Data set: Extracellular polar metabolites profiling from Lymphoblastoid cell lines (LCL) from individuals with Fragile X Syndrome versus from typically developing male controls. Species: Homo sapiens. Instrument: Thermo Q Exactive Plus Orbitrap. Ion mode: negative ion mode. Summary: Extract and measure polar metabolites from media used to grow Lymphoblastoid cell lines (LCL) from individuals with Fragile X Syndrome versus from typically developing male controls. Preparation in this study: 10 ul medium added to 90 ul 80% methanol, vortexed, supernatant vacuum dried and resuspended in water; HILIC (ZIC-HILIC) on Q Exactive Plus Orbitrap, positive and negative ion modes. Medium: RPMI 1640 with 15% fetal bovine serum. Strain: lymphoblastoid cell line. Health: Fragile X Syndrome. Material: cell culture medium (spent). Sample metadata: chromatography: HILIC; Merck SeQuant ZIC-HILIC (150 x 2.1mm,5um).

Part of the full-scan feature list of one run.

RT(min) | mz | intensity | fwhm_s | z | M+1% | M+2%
15.88 | 82.028 | 4.0e5 | 50 | - | - | -
15.88 | 94.992 | 3.1e5 | 113 | - | - | -
15.88 | 158.046 | 1.4e5 | 7 | - | - | -
15.88 | 94.003 | 1.3e5 | 4 | - | - | -
15.88 | 193.072 | 1.0e5 | 7 | - | - | -
15.88 | 205.072 | 1.0e5 | 6 | - | - | -
15.88 | 160.062 | 9.3e4 | 22 | - | - | -
15.88 | 213.089 | 8.9e4 | 13 | - | - | -
15.88 | 204.088 | 8.5e4 | 7 | - | - | -
15.88 | 158.035 | 8.4e4 | 12 | - | - | -
15.88 | 132.019 | 8.0e4 | 7 | - | - | -
15.88 | 146.054 | 7.6e4 | 7 | - | - | -
15.88 | 203.093 | 7.3e4 | 12 | - | - | -
15.88 | 176.057 | 7.2e4 | 6 | - | - | -
15.88 | 189.041 | 7.1e4 | 6 | - | - | -
15.88 | 164.082 | 7.0e4 | 9 | - | - | -
15.88 | 230.104 | 6.8e4 | 4 | - | - | -
15.88 | 177.041 | 6.8e4 | 6 | - | - | -
15.88 | 142.040 | 6.7e4 | 7 | - | - | -
15.88 | 217.073 | 6.6e4 | 7 | - | - | -
15.88 | 226.073 | 6.6e4 | 3 | - | - | -
15.88 | 211.073 | 6.6e4 | 7 | - | - | -
15.88 | 151.061 | 6.4e4 | 32 | - | - | -
15.88 | 219.088 | 6.4e4 | 6 | - | - | -
15.88 | 156.056 | 6.3e4 | 12 | - | - | -
15.88 | 172.051 | 6.2e4 | 32 | - | - | -
15.88 | 169.051 | 6.1e4 | 12 | - | - | -
15.88 | 218.068 | 5.8e4 | 9 | - | - | -
15.88 | 162.030 | 5.8e4 | 34 | - | - | -
15.88 | 146.046 | 5.7e4 | 12 | - | - | -
15.88 | 220.083 | 5.7e4 | 4 | - | - | -
15.88 | 180.077 | 5.6e4 | 37 | - | - | -
15.88 | 229.084 | 5.5e4 | 7 | - | - | -
15.88 | 185.046 | 5.3e4 | 12 | - | - | -
15.88 | 155.045 | 5.3e4 | 7 | - | - | -
15.88 | 212.057 | 5.2e4 | 7 | - | - | -
15.88 | 79.029 | 5.2e4 | 6 | - | - | -
15.88 | 127.014 | 5.0e4 | 9 | - | - | -
15.88 | 94.040 | 5.0e4 | 6 | - | - | -
15.88 | 230.068 | 4.9e4 | 4 | - | - | -
15.88 | 165.077 | 4.9e4 | 26 | - | - | -
15.91 | 225.089 | 7.7e4 | 4 | - | - | -
16.06 | 91.029 | 4.2e5 | 6 | - | - | -
16.06 | 155.035 | 4.7e4 | 9 | - | - | -
16.08 | 104.024 | 4.9e4 | 10 | - | - | -
16.15 | 169.051 | 6.3e4 | 4 | - | - | -
16.23 | 241.084 | 6.7e4 | 4 | - | - | -
16.30 | 91.029 | 4.3e5 | 13 | - | - | -
16.30 | 80.964 | 4.3e5 | 6 | - | - | -
16.32 | 116.930 | 6.2e4 | 6 | - | - | -
